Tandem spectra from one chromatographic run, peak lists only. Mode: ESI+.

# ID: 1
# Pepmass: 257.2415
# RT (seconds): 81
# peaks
[107.080]=279; [111.113]=207; [114.150]=300; [139.045]=264; [145.070]=307; [190.977]=36; [209.186]=350; [238.224]=50;
[246.958]=43; [257.244]=1000

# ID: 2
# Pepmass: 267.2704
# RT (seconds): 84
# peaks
[107.945]=598; [109.100]=500; [130.076]=478; [149.132]=500; [173.081]=500; [177.001]=1000; [239.150]=565; [240.150]=446;
[250.108]=543; [265.078]=511

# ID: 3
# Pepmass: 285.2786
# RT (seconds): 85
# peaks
[185.152]=208; [187.169]=196; [213.183]=180; [224.913]=208; [237.009]=216; [239.005]=180; [247.246]=437; [265.945]=180;
[266.101]=180; [285.279]=1000

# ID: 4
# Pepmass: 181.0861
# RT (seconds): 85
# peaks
[100.936]=548; [113.093]=581; [113.961]=828; [123.077]=505; [141.956]=1000; [142.046]=484; [142.954]=505; [164.940]=280;
[165.047]=172; [179.059]=398

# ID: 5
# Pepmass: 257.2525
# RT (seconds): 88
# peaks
[103.074]=674; [123.113]=747; [130.992]=626; [139.109]=699; [188.921]=687; [195.911]=603; [196.067]=603; [237.225]=699;
[239.017]=626; [239.145]=1000

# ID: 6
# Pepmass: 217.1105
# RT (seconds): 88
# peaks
[147.076]=379; [167.925]=727; [171.107]=833; [174.004]=1000; [174.988]=727; [180.112]=727; [183.104]=667; [192.997]=621;
[199.920]=500

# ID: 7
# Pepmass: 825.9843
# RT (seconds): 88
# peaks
[502.207]=833; [569.679]=667; [582.936]=629; [611.653]=722; [659.920]=592; [725.695]=740; [766.227]=685; [806.390]=815;
[824.012]=759; [824.403]=1000

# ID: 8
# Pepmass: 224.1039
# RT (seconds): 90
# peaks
[97.965]=450; [113.958]=717; [114.953]=700; [139.967]=633; [172.111]=617; [180.976]=650; [182.973]=600; [186.036]=867;
[197.011]=567; [205.029]=1000

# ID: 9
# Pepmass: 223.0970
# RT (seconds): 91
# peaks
[128.982]=279; [141.957]=640; [145.053]=427; [163.072]=382; [177.961]=279; [180.933]=360; [180.992]=360; [182.083]=338;
[182.960]=309; [223.094]=1000

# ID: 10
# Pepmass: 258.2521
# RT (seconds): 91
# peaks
[117.057]=741; [132.113]=793; [144.074]=965; [185.152]=1000; [186.981]=982; [196.948]=620; [221.079]=913; [239.149]=776;
[244.117]=655; [258.251]=620

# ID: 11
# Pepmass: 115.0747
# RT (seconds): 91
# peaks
[98.986]=1000

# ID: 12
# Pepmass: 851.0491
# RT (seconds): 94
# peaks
[134.999]=298; [653.072]=290; [655.006]=194; [727.744]=298; [755.867]=153; [789.934]=282; [807.999]=1000; [809.013]=274;
[814.213]=145; [848.054]=153

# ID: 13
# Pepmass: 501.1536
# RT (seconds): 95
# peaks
[137.058]=803; [227.019]=768; [272.932]=571; [296.362]=1000; [301.119]=536; [317.082]=696; [317.199]=696; [325.087]=571;
[348.980]=696; [424.994]=750

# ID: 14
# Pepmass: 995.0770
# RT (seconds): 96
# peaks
[412.824]=390; [501.168]=400; [756.004]=370; [763.415]=460; [896.044]=370; [922.002]=1000; [922.019]=860; [923.014]=420;
[936.819]=420; [948.979]=400

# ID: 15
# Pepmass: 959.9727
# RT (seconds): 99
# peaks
[290.916]=750; [361.904]=771; [396.814]=938; [450.772]=729; [470.275]=708; [501.142]=854; [593.399]=750; [616.901]=771;
[940.966]=979; [957.996]=1000

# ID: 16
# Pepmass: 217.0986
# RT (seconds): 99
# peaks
[103.056]=317; [109.062]=423; [117.058]=358; [137.056]=366; [144.076]=1000; [174.934]=309; [174.992]=358; [183.108]=333;
[198.112]=415; [217.100]=772

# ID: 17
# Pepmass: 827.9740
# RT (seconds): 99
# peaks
[251.759]=204; [466.966]=192; [469.912]=188; [499.872]=148; [586.873]=228; [653.372]=220; [747.444]=196; [800.299]=232;
[824.289]=228; [825.976]=1000

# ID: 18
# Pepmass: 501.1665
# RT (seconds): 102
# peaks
[122.033]=927; [123.903]=648; [149.054]=667; [191.031]=593; [225.104]=593; [349.143]=686; [413.259]=1000; [427.924]=815;
[441.274]=759; [499.215]=722

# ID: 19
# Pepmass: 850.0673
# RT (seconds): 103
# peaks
[295.113]=302; [299.098]=264; [346.108]=264; [383.201]=310; [427.171]=256; [491.120]=426; [705.917]=349; [808.001]=1000;
[838.006]=333; [847.434]=271

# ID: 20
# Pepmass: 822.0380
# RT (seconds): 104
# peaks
[355.077]=1000; [532.209]=926; [576.955]=778; [578.165]=815; [607.692]=741; [626.566]=871; [627.832]=889; [634.256]=796;
[639.725]=759; [693.969]=871

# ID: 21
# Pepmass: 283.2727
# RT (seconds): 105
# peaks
[100.900]=346; [121.103]=264; [173.125]=264; [203.029]=277; [208.933]=314; [209.134]=308; [223.093]=1000; [227.211]=321;
[247.236]=484; [274.149]=396

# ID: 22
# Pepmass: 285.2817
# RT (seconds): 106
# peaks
[87.938]=454; [107.085]=378; [128.887]=328; [209.111]=344; [212.956]=328; [215.198]=639; [223.093]=1000; [251.201]=344;
[253.075]=353; [283.117]=395

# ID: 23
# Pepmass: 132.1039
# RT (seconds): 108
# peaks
[98.092]=276; [113.958]=406; [116.106]=382; [121.037]=406; [130.155]=1000; [132.101]=431

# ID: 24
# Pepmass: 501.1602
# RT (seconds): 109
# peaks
[165.065]=299; [187.946]=319; [271.943]=312; [297.140]=326; [341.243]=306; [383.045]=319; [412.008]=319; [412.097]=472;
[439.212]=465; [501.161]=1000

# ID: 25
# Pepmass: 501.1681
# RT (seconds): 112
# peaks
[110.068]=857; [133.057]=1000; [263.071]=874; [293.099]=803; [329.183]=803; [347.788]=911; [351.087]=893; [382.263]=982;
[443.891]=982; [483.043]=928

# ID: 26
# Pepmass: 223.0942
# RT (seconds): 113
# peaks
[110.071]=223; [141.954]=277; [171.123]=313; [177.006]=223; [198.958]=187; [201.007]=241; [207.099]=253; [207.145]=223;
[221.073]=307; [223.092]=1000

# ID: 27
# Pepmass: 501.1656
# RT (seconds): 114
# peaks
[299.140]=875; [369.129]=768; [389.000]=768; [408.912]=786; [441.195]=1000; [441.308]=804; [442.316]=786; [443.308]=750;
[498.877]=732; [499.268]=697

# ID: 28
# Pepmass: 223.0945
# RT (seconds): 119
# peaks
[97.990]=134; [139.036]=99; [139.071]=92; [141.957]=122; [185.006]=99; [193.063]=132; [202.055]=142; [207.136]=109;
[221.100]=139; [223.092]=1000

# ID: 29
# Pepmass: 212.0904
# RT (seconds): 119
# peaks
[99.869]=435; [107.039]=420; [111.044]=326; [124.973]=326; [139.036]=304; [155.066]=413; [170.974]=297; [195.125]=406;
[197.144]=384; [212.092]=1000

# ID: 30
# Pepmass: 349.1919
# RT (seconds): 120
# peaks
[124.852]=381; [126.023]=367; [154.061]=705; [169.044]=446; [185.078]=1000; [187.082]=583; [197.188]=324; [199.068]=345;
[207.798]=338; [220.104]=331

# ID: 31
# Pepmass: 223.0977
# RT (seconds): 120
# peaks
[87.072]=706; [98.073]=632; [121.083]=661; [123.082]=676; [131.994]=603; [142.025]=691; [151.041]=632; [178.046]=1000;
[204.069]=691; [207.093]=838

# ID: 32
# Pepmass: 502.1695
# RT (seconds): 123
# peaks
[112.994]=826; [137.065]=921; [195.933]=1000; [203.029]=762; [204.083]=667; [388.058]=857; [439.466]=936; [456.239]=667;
[482.213]=1000; [499.188]=667

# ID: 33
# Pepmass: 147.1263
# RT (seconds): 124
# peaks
[97.027]=571; [110.970]=105; [111.102]=571; [115.040]=343; [117.092]=505; [120.108]=676; [129.113]=1000; [130.044]=438;
[130.087]=200; [138.120]=352

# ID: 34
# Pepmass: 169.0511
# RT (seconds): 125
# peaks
[107.081]=537; [110.972]=476; [126.949]=561; [128.057]=756; [141.057]=963; [149.963]=476; [152.004]=463; [154.986]=512;
[166.978]=537; [169.048]=1000

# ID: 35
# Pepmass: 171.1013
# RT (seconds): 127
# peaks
[113.057]=238; [125.064]=262; [128.064]=327; [137.035]=218; [140.971]=188; [141.049]=589; [141.090]=218; [169.049]=629;
[169.106]=228; [171.099]=1000

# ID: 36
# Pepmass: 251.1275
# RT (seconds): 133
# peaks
[109.064]=221; [136.081]=265; [172.140]=260; [190.943]=354; [206.061]=238; [211.044]=326; [217.144]=271; [219.098]=271;
[231.076]=348; [251.124]=1000

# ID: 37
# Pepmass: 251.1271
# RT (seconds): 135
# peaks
[98.984]=86; [132.968]=118; [144.086]=83; [185.076]=79; [186.060]=134; [212.982]=104; [221.064]=86; [233.078]=95;
[236.124]=109; [251.124]=1000

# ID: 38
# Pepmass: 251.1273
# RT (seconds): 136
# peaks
[134.094]=131; [183.229]=153; [185.082]=135; [203.066]=175; [207.067]=138; [213.130]=138; [217.194]=135; [232.063]=178;
[243.139]=164; [251.126]=1000

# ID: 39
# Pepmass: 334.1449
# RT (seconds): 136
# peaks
[122.032]=409; [122.080]=496; [137.056]=685; [159.089]=606; [167.072]=590; [188.067]=1000; [212.054]=409; [225.095]=433;
[240.234]=409; [289.069]=449

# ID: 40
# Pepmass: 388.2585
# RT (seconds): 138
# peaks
[108.106]=367; [133.084]=392; [149.025]=667; [197.121]=408; [257.153]=367; [259.068]=367; [277.209]=358; [351.255]=383;
[370.189]=383; [371.230]=1000

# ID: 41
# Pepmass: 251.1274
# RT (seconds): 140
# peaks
[128.073]=107; [139.967]=89; [181.968]=102; [192.878]=87; [195.891]=91; [217.197]=113; [223.959]=111; [235.092]=118;
[238.055]=94; [251.124]=1000

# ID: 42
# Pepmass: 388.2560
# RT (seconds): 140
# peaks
[110.023]=321; [165.057]=321; [185.881]=308; [191.069]=385; [264.105]=301; [268.075]=378; [340.100]=372; [371.227]=1000;
[372.230]=314; [388.254]=442

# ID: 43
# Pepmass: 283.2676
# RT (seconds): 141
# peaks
[109.027]=539; [117.098]=640; [131.047]=528; [159.061]=528; [180.190]=550; [191.103]=550; [225.226]=550; [232.982]=629;
[265.060]=1000; [281.135]=539

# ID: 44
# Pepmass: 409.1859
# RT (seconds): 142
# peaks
[106.049]=175; [188.891]=178; [210.125]=193; [218.801]=234; [286.052]=204; [350.204]=182; [374.987]=175; [382.874]=253;
[389.357]=167; [409.182]=1000

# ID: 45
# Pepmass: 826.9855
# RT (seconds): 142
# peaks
[269.145]=807; [283.111]=726; [541.269]=952; [588.306]=855; [615.493]=855; [734.714]=775; [806.051]=1000; [822.736]=839;
[823.039]=968; [825.187]=855

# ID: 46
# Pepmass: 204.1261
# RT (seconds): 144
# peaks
[95.081]=473; [105.068]=384; [163.001]=259; [169.083]=312; [187.095]=1000; [188.069]=357; [188.096]=384

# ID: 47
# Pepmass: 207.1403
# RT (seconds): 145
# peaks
[91.055]=804; [119.084]=750; [123.080]=696; [125.095]=1000; [149.098]=750; [159.963]=964; [163.062]=929; [177.054]=732;
[191.127]=857; [205.119]=946

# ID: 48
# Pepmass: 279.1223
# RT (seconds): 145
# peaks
[125.940]=490; [133.103]=459; [147.107]=673; [169.093]=490; [212.933]=479; [225.797]=510; [230.027]=653; [259.202]=479;
[263.077]=592; [279.124]=1000

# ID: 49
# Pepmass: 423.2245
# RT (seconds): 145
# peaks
[136.081]=394; [155.031]=321; [167.065]=285; [189.050]=309; [195.070]=291; [253.091]=297; [291.086]=321; [306.088]=333;
[415.181]=321; [423.220]=1000

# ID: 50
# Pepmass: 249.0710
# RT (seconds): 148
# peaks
[110.071]=600; [132.079]=573; [187.090]=786; [191.105]=1000; [203.103]=653; [208.959]=507; [212.060]=667; [231.124]=653;
[247.145]=480; [247.199]=800

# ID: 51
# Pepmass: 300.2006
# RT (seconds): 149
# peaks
[123.120]=207; [166.084]=219; [178.152]=203; [193.136]=418; [211.058]=203; [245.140]=231; [250.155]=733; [283.172]=303;
[298.089]=299; [300.198]=1000

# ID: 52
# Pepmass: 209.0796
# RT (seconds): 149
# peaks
[101.022]=29; [108.065]=181; [131.040]=246; [162.080]=251; [189.118]=211; [190.855]=146; [207.053]=187; [207.107]=322;
[207.139]=263; [209.078]=1000

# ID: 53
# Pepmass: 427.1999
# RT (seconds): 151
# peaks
[173.136]=936; [199.083]=791; [239.128]=984; [333.127]=1000; [361.174]=791; [368.094]=823; [382.683]=807; [398.723]=919;
[420.755]=903; [425.134]=774

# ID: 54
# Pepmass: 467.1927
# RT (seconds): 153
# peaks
[130.910]=74; [193.005]=69; [267.141]=68; [318.139]=63; [405.106]=63; [419.116]=67; [460.709]=63; [464.175]=61;
[464.274]=63; [467.188]=1000

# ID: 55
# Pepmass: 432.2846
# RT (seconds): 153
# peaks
[181.052]=336; [287.100]=397; [292.926]=411; [310.091]=349; [313.249]=343; [328.725]=377; [384.062]=349; [415.258]=918;
[429.045]=343; [432.280]=1000

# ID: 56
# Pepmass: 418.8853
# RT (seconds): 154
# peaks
[106.059]=889; [137.025]=952; [149.027]=746; [176.089]=746; [217.018]=762; [265.147]=793; [315.080]=937; [381.096]=793;
[412.877]=984; [413.217]=1000

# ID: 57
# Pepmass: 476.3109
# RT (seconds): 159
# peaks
[251.140]=681; [265.170]=369; [311.894]=362; [351.117]=411; [383.127]=369; [459.281]=1000; [460.280]=688; [465.235]=390;
[471.518]=383; [476.305]=617

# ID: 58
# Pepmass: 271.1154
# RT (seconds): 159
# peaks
[143.011]=186; [154.069]=191; [159.094]=186; [167.076]=381; [170.993]=191; [193.193]=212; [199.079]=225; [202.067]=212;
[219.107]=237; [271.119]=1000

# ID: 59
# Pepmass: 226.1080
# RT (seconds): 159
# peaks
[105.066]=443; [123.117]=410; [139.071]=426; [142.989]=434; [160.089]=459; [164.067]=418; [167.140]=443; [194.140]=484;
[197.091]=418; [226.108]=1000

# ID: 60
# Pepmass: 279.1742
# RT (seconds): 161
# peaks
[120.079]=1000; [144.031]=687; [157.070]=525; [181.123]=650; [185.006]=562; [187.061]=550; [208.143]=837; [261.266]=550;
[262.120]=650; [277.101]=613

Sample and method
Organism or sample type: Homo sapiens
Acquired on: maXis
Preparation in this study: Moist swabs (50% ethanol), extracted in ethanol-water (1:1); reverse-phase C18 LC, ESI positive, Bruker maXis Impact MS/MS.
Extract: ethanol-water (1:1)
Method: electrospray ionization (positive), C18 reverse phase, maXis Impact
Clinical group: healthy
Material: skin swab
Title: 3D molecular analysis of skin surface -man -Woman. MS/MS Data
MassIVE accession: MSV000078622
